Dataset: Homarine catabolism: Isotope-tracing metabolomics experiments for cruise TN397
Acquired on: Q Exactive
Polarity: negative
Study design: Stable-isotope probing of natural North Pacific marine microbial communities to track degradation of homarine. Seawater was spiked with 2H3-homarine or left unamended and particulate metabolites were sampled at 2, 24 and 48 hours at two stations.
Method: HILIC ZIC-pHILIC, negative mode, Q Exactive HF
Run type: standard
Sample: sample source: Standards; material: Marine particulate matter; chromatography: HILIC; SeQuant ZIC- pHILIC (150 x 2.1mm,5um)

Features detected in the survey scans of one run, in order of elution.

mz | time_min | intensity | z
112.0030 | 24.63 | 2.0e5 | -
103.0390 | 24.63 | 1.2e5 | -
165.0492 | 24.63 | 3.9e4 | -
87.0076 | 24.65 | 4.5e5 | -
204.0887 | 24.65 | 4.9e4 | -
161.0349 | 24.65 | 4.7e4 | -
150.0301 | 24.66 | 4.2e5 | -
61.0175 | 24.66 | 3.5e5 | -
87.0189 | 24.66 | 3.2e5 | -
153.0298 | 24.66 | 2.2e5 | -
110.0369 | 24.66 | 6.6e4 | -
112.0268 | 24.66 | 5.9e4 | -
158.0462 | 24.66 | 5.8e4 | -
176.0655 | 24.66 | 5.5e4 | -
151.0253 | 24.66 | 5.2e4 | -
230.0683 | 24.68 | 6.1e4 | -
115.0058 | 24.68 | 6.0e4 | -
219.0885 | 24.68 | 5.8e4 | -
102.0267 | 24.68 | 5.6e4 | -
228.0889 | 24.68 | 5.2e4 | -
111.0383 | 24.68 | 5.0e4 | -
162.0779 | 24.68 | 4.9e4 | -
108.0080 | 24.68 | 4.6e4 | -
142.0501 | 24.68 | 4.3e4 | -
192.0775 | 24.69 | 6.7e4 | -
159.0404 | 24.71 | 5.6e4 | -
124.9983 | 24.71 | 4.7e4 | -
169.0247 | 24.71 | 4.5e4 | -
61.9982 | 24.72 | 1.1e5 | -
214.0811 | 24.72 | 7.2e4 | -
124.0223 | 24.72 | 4.8e4 | -
141.0490 | 24.72 | 3.8e4 | -
88.0029 | 24.75 | 2.5e5 | -
89.0233 | 24.75 | 1.9e5 | -
61.0044 | 24.77 | 7.3e4 | -
127.0391 | 24.78 | 6.7e4 | -
172.9762 | 24.78 | 5.9e4 | -
114.0550 | 24.78 | 5.7e4 | -
112.0268 | 24.78 | 4.6e4 | -
191.0934 | 24.78 | 4.5e4 | -
127.0503 | 24.80 | 3.9e5 | -
97.0032 | 24.80 | 2.7e5 | -
112.0394 | 24.80 | 2.6e5 | -
112.0142 | 24.80 | 1.3e5 | -
174.0416 | 24.80 | 6.5e4 | -
63.9613 | 24.80 | 5.4e4 | -
153.0492 | 24.80 | 5.3e4 | -
186.0514 | 24.80 | 4.6e4 | -
219.0524 | 24.80 | 4.0e4 | -
220.0838 | 24.83 | 5.0e4 | -
146.0544 | 24.83 | 4.2e4 | -
112.9982 | 24.85 | 2.6e5 | -
185.0464 | 24.85 | 4.6e4 | -
112.0030 | 24.88 | 2.0e5 | -
208.0725 | 24.89 | 5.2e4 | -
82.0481 | 24.89 | 4.4e4 | -
151.0253 | 24.89 | 4.3e4 | -
89.0134 | 24.91 | 1.9e5 | -
92.9663 | 24.91 | 3.7e4 | -
120.0193 | 24.95 | 3.7e5 | -
141.0297 | 24.95 | 3.6e5 | -
110.0237 | 24.95 | 3.6e5 | -
100.0393 | 24.95 | 2.9e5 | -
102.0186 | 24.95 | 2.6e5 | -
112.9982 | 24.95 | 2.3e5 | -
